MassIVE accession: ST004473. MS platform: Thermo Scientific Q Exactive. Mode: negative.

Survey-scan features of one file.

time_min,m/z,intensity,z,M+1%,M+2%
2.26,297.280,1.3e7,1,23,-
2.26,611.505,3.3e6,-,-,-
2.27,283.115,6.2e6,1,20,-
2.27,409.332,2.0e6,1,30,-
2.27,607.473,4.2e6,1,42,-
2.27,283.446,3.0e6,1,19,-
2.28,303.233,4.1e8,1,21,2
2.28,305.249,3.1e7,-,-,-
2.28,587.505,9.5e6,1,47,-
2.28,467.374,2.2e6,-,-,-
2.28,307.264,2.5e7,-,-,-
2.28,156.996,2.2e6,-,-,-
2.28,288.114,2.1e6,-,-,-
2.29,567.536,3.2e7,1,34,9
2.29,301.217,2.2e7,1,19,-
2.29,339.290,1.6e7,1,22,-
2.29,565.521,1.0e7,1,37,-
2.29,306.252,7.3e6,-,-,-
2.29,379.252,3.6e6,1,24,-
2.29,246.008,2.5e6,-,-,-
2.29,269.140,2.0e6,-,-,-
2.30,283.264,1.4e9,1,20,2
2.30,343.285,1.9e7,1,23,-
2.30,308.268,5.5e6,-,-,-
2.30,295.264,3.1e6,-,-,-
2.30,583.473,2.1e6,1,52,-
2.30,281.249,2.7e8,1,19,-
2.30,248.024,9.3e7,1,9,5
2.30,563.505,8.4e6,1,45,-
2.30,255.105,4.6e6,1,16,-
2.30,353.306,3.6e6,1,26,-
2.30,585.489,2.4e6,1,45,-
2.30,561.489,2.3e6,1,43,-
2.30,395.317,2.2e6,-,-,-
2.31,110.976,1.4e7,-,-,-
2.31,271.192,1.1e7,1,19,-
2.31,271.082,1.9e6,-,-,-
2.31,287.611,6.8e6,-,-,-
2.31,288.620,6.3e6,2,32,-
2.31,277.217,5.6e6,-,-,-
2.31,327.109,1.8e6,-,-,-
2.32,279.233,2.6e8,1,20,-
2.32,269.249,2.4e7,1,19,-
2.32,539.504,1.9e7,1,39,9
2.32,241.072,4.5e6,-,-,-
2.32,381.301,2.4e6,-,-,-
2.32,403.197,1.8e6,-,-,-
2.32,341.270,7.2e6,1,22,-
2.32,425.327,3.9e6,1,28,-
2.32,447.134,3.8e6,1,22,-
2.32,535.473,3.8e6,1,35,-
2.32,367.285,3.7e6,-,-,-
2.32,537.489,3.6e6,1,45,-
2.32,559.474,2.5e6,-,-,-
2.32,267.233,2.5e6,-,-,-
2.32,187.134,2.2e6,-,-,-
2.32,254.623,1.8e6,-,-,-
2.33,255.233,7.2e8,1,17,1
2.33,315.254,1.1e7,1,17,7
2.33,241.218,7.1e6,1,17,-
2.33,285.207,5.7e6,1,19,-
2.34,253.218,1.0e7,1,17,-
2.34,511.473,5.9e6,1,49,-
2.34,283.450,2.4e6,-,-,-
2.34,343.228,2.2e6,-,-,-
2.34,409.296,2.1e6,-,-,-
2.34,311.259,7.2e6,1,22,-
2.34,369.265,1.8e6,-,-,-
2.36,297.244,4.8e7,1,20,2
2.36,227.202,1.0e7,1,17,-
2.36,325.239,7.4e6,-,-,-
2.36,283.420,4.9e6,1,19,-
2.36,255.366,4.6e6,1,18,-
2.36,339.254,4.2e6,1,28,-
2.36,353.270,3.5e6,-,-,-
2.36,293.176,3.3e6,1,23,-
2.36,243.087,2.7e6,-,-,-
2.36,299.201,2.5e6,1,22,-
2.36,397.296,1.9e6,1,27,-
2.37,213.186,4.7e6,1,16,-
2.37,231.087,2.0e6,-,-,-
2.37,383.280,6.8e6,1,27,-
2.37,323.223,1.9e6,-,-,-
2.37,211.061,1.8e6,-,-,-
2.38,695.312,7.8e6,1,35,9
2.38,296.617,4.3e6,-,-,-
2.39,199.170,1.1e7,1,15,-
2.39,283.229,3.8e6,1,23,-
2.39,173.118,3.1e6,1,11,-
2.39,244.138,2.8e6,1,29,-
2.39,367.249,2.4e6,1,25,-
2.39,129.056,3.5e6,-,-,-
2.41,269.212,2.0e7,1,17,-
2.41,299.259,9.3e6,1,19,-
2.41,273.098,5.7e6,-,-,-
2.41,461.250,3.5e6,2,53,-
2.41,327.218,2.1e6,-,-,-
2.42,257.140,4.1e6,1,14,-
2.42,275.114,2.5e6,-,-,-
2.42,165.041,7.6e6,-,-,-
2.42,315.182,2.4e6,-,-,-
2.43,185.155,3.2e6,1,12,-
2.44,255.197,4.9e7,1,16,1
2.44,229.145,1.1e7,1,12,-
2.44,289.129,9.0e6,1,14,-
2.44,311.223,4.9e6,-,-,-
2.44,243.160,6.2e6,1,15,-
2.44,355.249,2.4e6,1,26,-
2.44,385.296,2.1e6,-,-,-
2.45,297.207,4.0e6,1,19,-
2.45,205.160,6.5e6,1,15,-
2.45,329.233,2.0e6,1,22,-
2.46,283.192,9.7e6,1,17,-
2.46,341.234,8.2e6,1,21,-
2.46,171.139,8.0e6,1,12,-
2.46,80.917,4.3e6,-,-,-
2.46,313.079,8.2e6,-,-,-
2.46,281.176,2.4e6,-,-,-
2.47,78.919,6.7e6,-,-,-
2.47,273.135,1.1e7,1,14,-
2.47,241.181,4.9e6,1,16,-
2.47,138.020,1.9e6,-,-,-
2.48,253.145,5.8e6,1,15,-
2.48,641.573,2.0e6,1,39,-
2.48,271.228,4.9e6,1,24,-
2.48,369.301,4.0e6,1,23,-
2.48,445.353,3.2e6,1,28,-
2.48,325.202,3.1e6,-,-,-
2.48,383.317,1.9e6,1,27,-
2.49,211.134,4.3e6,1,16,-
2.49,413.291,3.9e6,1,23,-
2.49,435.269,2.4e6,-,-,-
2.50,157.123,7.0e6,1,9,-
2.50,437.227,9.6e6,-,-,-
2.50,439.224,9.2e6,-,-,-
2.50,417.052,3.8e6,1,25,-
2.50,383.244,1.8e6,-,-,-
2.51,434.266,9.1e6,-,-,-
2.51,389.050,6.0e6,1,24,-
2.51,110.976,3.0e6,-,-,-
2.52,227.165,1.1e7,-,-,-
2.52,389.000,2.6e6,-,-,-
2.52,257.212,2.2e6,-,-,-
2.52,417.322,5.1e8,1,25,4
2.52,371.244,5.2e6,1,22,-
2.52,555.273,4.9e6,1,31,-
2.52,420.297,4.7e6,1,28,-
2.52,223.028,4.2e6,-,-,-
2.52,417.593,4.0e6,1,25,-
2.52,613.542,2.7e6,1,43,-
2.52,399.239,2.6e6,1,26,-
2.53,80.917,2.9e7,-,-,-
2.53,239.060,1.5e7,-,-,-
2.53,389.534,9.9e6,1,24,-
2.53,403.306,6.6e6,1,28,-
2.53,392.299,5.5e6,-,-,-
2.53,374.245,5.4e6,-,-,-
2.53,313.202,3.3e6,-,-,-
2.53,269.176,3.1e6,1,23,-
2.53,440.228,2.5e6,-,-,-
2.53,381.193,2.0e6,-,-,-
2.53,355.213,1.9e6,-,-,-
2.53,357.302,1.8e6,-,-,-
2.53,512.269,7.5e6,1,45,-
2.53,438.230,2.2e6,-,-,-
2.53,228.169,2.1e6,-,-,-
2.53,410.200,1.9e6,-,-,-
2.54,78.919,2.4e7,-,-,-
2.54,507.273,2.4e7,1,28,-
2.54,393.278,1.4e7,1,27,39
2.54,202.091,3.6e6,-,-,-
2.54,116.929,2.9e6,-,-,-
2.54,357.228,2.2e6,-,-,-
2.54,498.290,1.8e6,-,-,-
2.54,365.247,1.8e7,1,22,30
2.54,411.193,7.1e6,1,23,-
2.54,483.273,3.5e6,1,23,-
2.54,339.145,2.0e6,-,-,-
2.54,262.620,1.9e6,-,-,-
2.55,389.291,1.3e9,1,23,3
2.55,409.196,7.5e6,-,-,-
2.55,299.114,5.2e6,1,21,-
2.55,389.585,3.7e6,1,24,-
2.55,248.998,3.4e6,-,-,-
2.55,413.219,2.1e6,-,-,-
2.55,459.224,2.0e6,-,-,-
2.55,300.190,1.8e6,-,-,-
2.55,389.048,1.1e7,1,23,-
2.55,173.045,1.0e7,1,9,-
2.55,166.051,7.0e6,1,10,-
2.55,392.266,4.3e6,-,-,-
2.55,329.270,2.7e6,-,-,-
2.55,341.197,2.4e6,-,-,-
2.55,443.229,2.0e6,-,-,-
2.55,297.171,2.0e6,-,-,-
2.56,375.276,7.6e6,1,24,-
2.56,329.198,5.0e6,-,-,-
2.56,357.265,2.8e6,1,28,-
2.56,397.186,2.6e6,-,-,-
2.56,343.213,2.0e6,-,-,-
